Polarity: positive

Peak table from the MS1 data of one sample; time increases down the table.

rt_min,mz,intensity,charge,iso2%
14.15,101.508,1.5e1,-,-
14.16,182.964,4.5e1,-,-
14.16,138.982,1.4e1,-,-
14.16,100.956,8.1e0,-,-
14.16,250.868,7.1e0,-,-
14.17,245.886,2.2e1,-,-
14.17,241.891,2.1e1,-,-
14.17,658.501,1.2e1,-,-
14.17,159.987,7.1e0,-,-
14.18,102.124,1.0e1,-,-
14.18,592.597,7.1e0,-,-
14.18,377.330,7.1e0,-,-
14.18,636.663,6.1e0,-,-
14.19,165.991,1.6e1,-,-
14.19,662.659,6.1e0,-,-
14.20,531.404,1.4e1,-,-
14.21,186.985,3.2e1,-,-
14.21,102.130,1.0e1,-,-
14.21,552.540,8.1e0,-,-
14.22,291.893,7.4e0,-,-
14.22,566.580,1.0e1,-,-
14.22,110.520,6.1e0,-,-
14.22,100.964,6.1e0,-,-
14.23,115.968,2.9e1,-,-
14.23,246.893,7.1e0,-,-
14.24,604.576,5.1e0,-,-
14.24,240.885,5.1e0,-,-
14.25,244.886,1.2e1,-,-
14.25,114.080,6.1e0,-,-
14.26,223.993,2.6e1,-,-
14.26,185.991,8.1e0,-,-
14.27,145.956,2.8e1,-,-
14.27,570.452,1.9e1,-,-
14.27,555.547,6.1e0,-,-
14.27,644.618,5.9e0,-,-
14.27,492.461,6.1e0,-,-
14.28,114.018,1.3e1,-,-
14.29,182.971,4.6e1,-,-
14.29,141.989,3.4e1,-,-
14.29,125.972,1.2e1,-,-
14.29,634.642,7.5e0,-,-
14.30,617.421,1.6e1,-,-
14.30,616.415,8.1e0,-,-
14.30,149.029,7.7e0,-,-
14.31,284.916,2.3e1,-,-
14.31,101.505,1.0e1,-,-
14.31,295.890,6.1e0,-,-
14.31,111.971,5.6e0,-,-
14.32,110.018,2.2e1,-,-
14.32,101.013,1.5e1,-,-
14.32,158.963,1.4e1,-,-
14.33,156.992,1.2e1,-,-
14.33,102.125,1.1e1,-,-
14.33,100.958,8.1e0,-,-
14.34,522.487,1.1e1,-,-
14.34,494.455,9.9e0,-,-
14.35,165.993,1.9e1,-,-
14.35,142.999,1.7e1,-,-
14.36,245.889,2.4e1,-,-
14.36,466.429,1.5e1,-,-
14.36,137.966,1.1e1,-,-
14.36,580.604,8.1e0,-,-
14.36,183.969,6.1e0,-,-
14.36,674.671,5.1e0,-,-
14.37,141.957,2.4e1,-,-
14.37,478.449,1.2e1,-,-
14.37,338.353,7.6e0,-,-
14.38,141.982,4.5e1,-,-
14.38,552.559,8.1e0,-,-
14.38,256.913,1.0e1,-,-
14.38,108.514,5.9e0,-,-
14.39,286.911,1.2e1,-,-
14.39,102.096,9.1e0,-,-
14.39,524.505,8.1e0,-,-
14.39,113.517,7.1e0,-,-
14.40,223.994,3.1e1,-,-
14.40,565.558,7.1e0,-,-
14.40,619.612,5.1e0,-,-
14.41,245.883,3.0e1,-,-
14.41,113.963,1.5e1,-,-
14.41,117.960,1.1e1,-,-
14.41,153.962,8.1e0,-,-
14.41,630.588,7.1e0,-,-
14.42,244.890,1.7e1,-,-
14.42,588.562,1.0e1,-,-
14.42,578.566,1.0e1,-,-
14.42,178.996,6.1e0,-,-
14.43,632.608,9.1e0,-,-
14.43,215.898,9.1e0,-,-
14.43,548.523,7.1e0,-,-
14.44,158.966,1.4e1,-,-
14.44,494.481,1.2e1,-,-
14.44,154.971,1.1e1,-,-
14.44,182.191,9.1e0,-,-
14.44,114.017,1.4e1,-,-
14.44,538.538,1.1e1,-,-
14.44,125.966,9.1e0,-,-
14.45,142.997,1.9e1,-,-
14.45,101.509,1.6e1,-,-
14.45,576.563,1.3e1,-,-
14.45,258.912,1.2e1,-,-
14.45,338.348,1.0e1,-,-
14.46,186.986,3.4e1,-,-
14.46,284.917,2.7e1,-,-
14.46,406.299,6.1e0,-,-
14.47,102.128,1.5e1,-,-
14.47,634.623,1.1e1,-,-
14.47,618.614,7.1e0,-,-
14.48,145.959,3.1e1,-,-
14.48,367.192,2.3e1,-,-
14.48,562.544,1.4e1,-,-
14.48,551.560,5.1e0,-,-
14.49,113.018,3.8e1,-,-
14.49,927.253,8.1e0,-,-
14.49,138.978,1.5e1,-,-
14.50,182.967,4.1e1,-,-
14.50,144.988,2.3e1,-,-
14.50,622.628,1.2e1,-,-
14.50,646.641,9.1e0,-,-
14.51,185.993,1.0e1,-,-
14.52,101.010,1.3e1,-,-
14.52,484.493,9.1e0,-,-
14.52,391.819,8.1e0,-,-
14.52,553.549,5.5e0,-,-
14.53,101.509,1.3e1,-,-
14.53,649.645,7.3e0,-,-
14.54,535.506,9.1e0,-,-
14.55,480.450,1.1e1,-,-
14.55,536.524,1.6e1,-,-
14.55,594.614,1.2e1,-,-
14.55,554.565,1.0e1,-,-
14.55,652.706,5.1e0,-,-
14.56,117.960,1.3e1,-,-
14.56,565.572,7.1e0,-,-
14.56,603.559,6.1e0,-,-
14.57,245.885,3.1e1,-,-
14.57,508.479,1.3e1,-,-
14.57,100.955,9.1e0,-,-
14.57,146.982,9.1e0,-,-
14.57,102.093,8.0e0,-,-
14.58,482.489,1.8e1,-,-
14.58,576.572,7.1e0,-,-
14.59,256.918,1.4e1,-,-
14.59,588.536,9.1e0,-,-
14.60,241.888,2.4e1,-,-
14.60,480.464,1.4e1,-,-
14.60,313.910,1.3e1,-,-
14.60,338.349,6.1e0,-,-
14.61,110.020,2.0e1,-,-
14.61,257.271,1.5e1,-,-
14.61,536.533,1.3e1,-,-
14.61,102.135,8.1e0,-,-
14.61,109.519,5.1e0,-,-
14.61,455.465,5.1e0,-,-
14.63,522.511,1.7e1,-,-
14.63,715.199,1.0e1,-,-
14.64,609.619,1.1e1,-,-
14.64,540.557,9.1e0,-,-
14.64,575.542,5.7e0,-,-
14.65,245.884,2.6e1,-,-
14.65,492.468,1.3e1,-,-
14.65,223.993,2.7e1,-,-
14.65,145.959,2.7e1,-,-
14.65,564.573,1.8e1,-,-
14.65,112.085,5.5e0,-,-
14.65,672.651,5.1e0,-,-
14.66,659.283,2.7e1,-,-
14.66,101.071,2.5e1,-,-
14.66,138.979,1.6e1,-,-
14.66,618.598,1.3e1,-,-
14.66,313.913,9.1e0,-,-
14.67,182.967,4.6e1,-,-
14.67,654.339,4.2e1,-,-
14.68,524.520,1.2e1,-,-
14.69,622.648,1.9e1,-,-
14.69,468.451,1.6e1,-,-
14.69,650.665,1.0e1,-,-
14.69,247.885,6.1e0,-,-
14.69,160.982,5.1e0,-,-
14.70,678.678,9.1e0,-,-
14.70,103.955,7.1e0,-,-
14.70,102.088,5.1e0,-,-
14.71,141.989,3.3e1,-,-
14.71,245.888,2.9e1,-,-
14.71,114.015,1.2e1,-,-
14.71,391.818,7.0e0,-,-
14.72,604.584,1.8e1,-,-
14.72,244.895,1.4e1,-,-
14.73,144.985,2.6e1,-,-
14.73,636.642,1.6e1,-,-
14.73,562.535,1.5e1,-,-
14.74,223.993,3.0e1,-,-
14.75,607.595,1.1e1,-,-
14.75,616.584,8.1e0,-,-
14.76,113.017,3.1e1,-,-
14.76,524.529,2.0e1,-,-
14.76,560.542,1.3e1,-,-
14.76,483.276,7.1e0,-,-
14.76,534.509,1.8e1,-,-
14.76,448.264,1.8e1,-,-
14.76,496.503,1.7e1,-,-
14.76,593.596,1.0e1,-,-
14.76,313.906,1.0e1,-,-
14.77,564.553,2.0e1,-,-
14.77,563.554,9.0e0,-,-
14.77,167.989,5.1e0,-,-
14.78,578.207,6.1e0,-,-
14.79,115.969,2.5e1,-,-
14.79,241.891,2.3e1,-,-
14.79,580.598,2.0e1,-,-
14.79,622.635,1.7e1,-,-
14.79,540.561,1.6e1,-,-
14.79,520.483,1.3e1,-,-
14.79,100.962,9.1e0,-,-
14.79,183.962,7.1e0,-,-
14.80,144.989,1.9e1,-,-
14.80,582.573,1.7e1,-,-
14.80,595.599,9.1e0,-,-
14.80,642.630,8.8e0,-,-
14.80,525.522,8.1e0,-,-
14.81,508.492,2.3e1,-,-
14.81,114.074,1.0e1,-,-
14.81,541.184,1.0e1,-,-
14.81,547.521,7.1e0,-,-
14.81,113.519,6.1e0,-,-
14.82,245.888,2.9e1,-,-
14.82,623.620,1.4e1,-,-
14.82,483.481,6.1e0,-,-
14.82,224.979,5.1e0,-,-
14.82,610.603,1.4e1,-,-
14.82,521.490,7.1e0,-,-
14.84,496.481,2.7e1,-,-
14.84,637.318,2.5e1,-,-
14.84,510.505,1.8e1,-,-
14.84,506.468,1.4e1,-,-
14.85,165.990,1.8e1,-,-
14.85,290.615,1.0e1,-,-
14.85,530.475,9.8e0,-,-
14.86,466.275,3.8e1,1,-
14.86,145.957,3.4e1,-,-
14.86,466.448,1.9e1,-,-
14.86,540.199,1.5e1,-,-
14.86,539.543,1.4e1,-,-
14.86,609.625,1.0e1,-,-
14.86,637.634,9.1e0,-,-
14.86,114.078,9.1e0,-,-
14.87,552.557,2.8e1,-,-
14.87,536.517,1.7e1,-,-
14.87,590.564,1.7e1,-,-
14.87,137.970,1.6e1,-,-
14.87,512.511,1.5e1,-,-
14.87,652.682,1.4e1,-,-
14.87,505.459,1.0e1,-,-
14.87,692.730,7.1e0,-,-
14.87,448.265,3.2e1,-,-
14.87,594.595,2.3e1,-,-
14.87,538.537,2.0e1,-,-
14.87,634.631,1.4e1,-,-
14.87,500.517,1.1e1,-,-
14.87,638.652,9.1e0,-,-
14.88,596.614,1.7e1,-,-
14.88,548.533,1.6e1,-,-
14.88,636.641,1.3e1,-,-
14.89,590.576,2.0e1,-,-
14.89,586.537,1.5e1,-,-
14.89,149.023,1.2e1,-,-
14.89,685.132,1.2e1,-,-
14.89,271.600,1.0e1,-,-
14.90,113.015,3.9e1,-,-
14.90,548.521,2.2e1,-,-
14.90,113.964,2.2e1,-,-
14.90,506.480,2.1e1,-,-
14.90,520.488,2.1e1,-,-
14.90,117.965,1.5e1,-,-
14.91,165.991,1.7e1,-,-
14.91,632.615,1.6e1,-,-
14.91,100.956,1.3e1,-,-
14.91,673.634,7.3e0,-,-
14.91,103.963,7.1e0,-,-
14.92,600.551,1.6e1,-,-
14.92,616.586,1.4e1,-,-
14.92,630.590,1.3e1,-,-
14.92,136.031,1.0e1,-,-
14.92,581.589,9.1e0,-,-
14.92,290.607,7.1e0,-,-
14.92,102.091,6.2e0,-,-
14.93,270.102,2.9e1,-,-
14.93,650.657,1.7e1,-,-
14.93,271.098,1.5e1,-,-
14.93,568.564,1.5e1,-,-
14.93,582.600,1.4e1,-,-
14.93,574.535,1.3e1,-,-
14.93,927.269,1.0e1,-,-
14.93,663.656,1.0e1,-,-
14.93,171.153,7.1e0,-,-
14.93,109.518,5.1e0,-,-
14.93,602.568,1.4e1,-,-
14.94,649.641,9.1e0,-,-
14.95,524.524,2.2e1,-,-
14.95,564.556,1.9e1,-,-
14.95,678.670,1.2e1,-,-
14.95,479.447,7.1e0,-,-
14.96,311.264,3.1e1,-,-
14.96,590.562,2.3e1,-,-
14.96,167.985,8.1e0,-,-
14.96,114.075,8.1e0,-,-
14.96,149.028,7.2e0,-,-
14.96,172.990,7.1e0,-,-
14.96,671.639,6.6e0,-,-
14.97,588.551,1.4e1,-,-
14.97,561.526,1.2e1,-,-
14.97,521.491,1.2e1,-,-
14.98,605.592,1.6e1,-,-
14.98,101.964,1.4e1,-,-
14.98,520.501,2.5e1,-,-
14.98,271.102,1.6e1,-,-
14.98,112.965,1.3e1,-,-
14.98,631.599,1.1e1,-,-
14.98,686.663,1.0e1,-,-
14.98,680.735,7.5e0,-,-
14.99,539.193,4.5e1,-,-
14.99,284.916,4.2e1,-,-
14.99,448.253,2.5e1,-,-
14.99,453.788,1.8e1,-,-
14.99,498.505,1.7e1,-,-
14.99,313.907,1.6e1,-,-
14.99,525.529,1.4e1,-,-
14.99,578.191,1.3e1,-,-
14.99,493.472,9.1e0,-,-
15.00,534.509,2.5e1,-,-
15.00,494.478,2.3e1,-,-
15.00,524.514,2.3e1,-,-
15.00,156.992,1.6e1,-,-
15.00,658.623,1.5e1,-,-
15.00,595.622,1.2e1,-,-
15.00,680.684,1.0e1,-,-
15.00,542.196,7.1e0,-,-
15.01,480.469,1.8e1,-,-
15.01,619.604,1.1e1,-,-
15.02,596.623,2.5e1,-,-
15.02,560.525,2.1e1,-,-
15.02,514.542,7.1e0,-,-
15.03,165.998,2.7e1,-,-
15.03,546.508,1.8e1,-,-
15.03,102.506,9.2e0,-,-
15.03,505.472,8.1e0,-,-
15.04,564.563,2.8e1,-,-
15.04,592.574,2.2e1,-,-
15.04,146.986,2.0e1,-,-
15.04,492.460,1.7e1,-,-
15.04,182.194,1.3e1,-,-
15.04,675.666,1.1e1,-,-
15.04,256.921,2.1e1,-,-
15.04,664.659,2.0e1,-,-
15.04,507.470,1.5e1,-,-
15.05,145.958,4.5e1,-,-
15.05,223.994,4.3e1,-,-
15.05,552.546,3.5e1,-,-
15.05,577.549,2.0e1,-,-
15.05,639.137,1.8e1,-,-
15.05,228.196,6.1e0,-,-
15.06,618.598,2.2e1,-,-
15.06,589.551,1.3e1,-,-
15.06,639.663,8.1e0,-,-
15.06,527.542,8.1e0,-,-
15.07,453.795,2.6e1,-,-
15.08,594.604,2.8e1,-,-
15.08,117.963,2.7e1,-,-
15.08,482.475,2.4e1,-,-
15.08,664.690,1.4e1,-,-
15.08,108.513,8.1e0,-,-
15.08,112.415,8.1e0,-,-
15.08,109.520,7.1e0,-,-
15.09,138.981,3.9e1,-,-
15.09,522.504,2.7e1,-,-
15.09,113.966,2.4e1,-,-
15.09,102.129,2.1e1,-,-
15.09,621.622,1.4e1,-,-
15.09,702.682,1.3e1,-,-
15.09,136.026,1.2e1,-,-
15.09,224.993,9.1e0,-,-
15.09,539.191,2.8e1,-,-
15.09,534.518,2.7e1,-,-
15.09,258.919,1.3e1,-,-
15.09,575.542,1.0e1,-,-
15.09,182.198,9.1e0,-,-
15.10,646.621,2.2e1,-,-
15.10,146.986,2.0e1,-,-
15.10,591.574,1.5e1,-,-
15.10,102.507,1.4e1,-,-
15.10,112.718,8.2e0,-,-
15.10,171.154,7.1e0,-,-
15.11,165.995,3.3e1,-,-
15.11,576.548,3.1e1,-,-
15.11,620.627,2.9e1,-,-
15.11,100.961,2.3e1,-,-
15.11,604.582,2.3e1,-,-
15.11,498.498,2.2e1,-,-
15.11,494.821,1.6e1,-,-
15.11,504.459,1.4e1,-,-
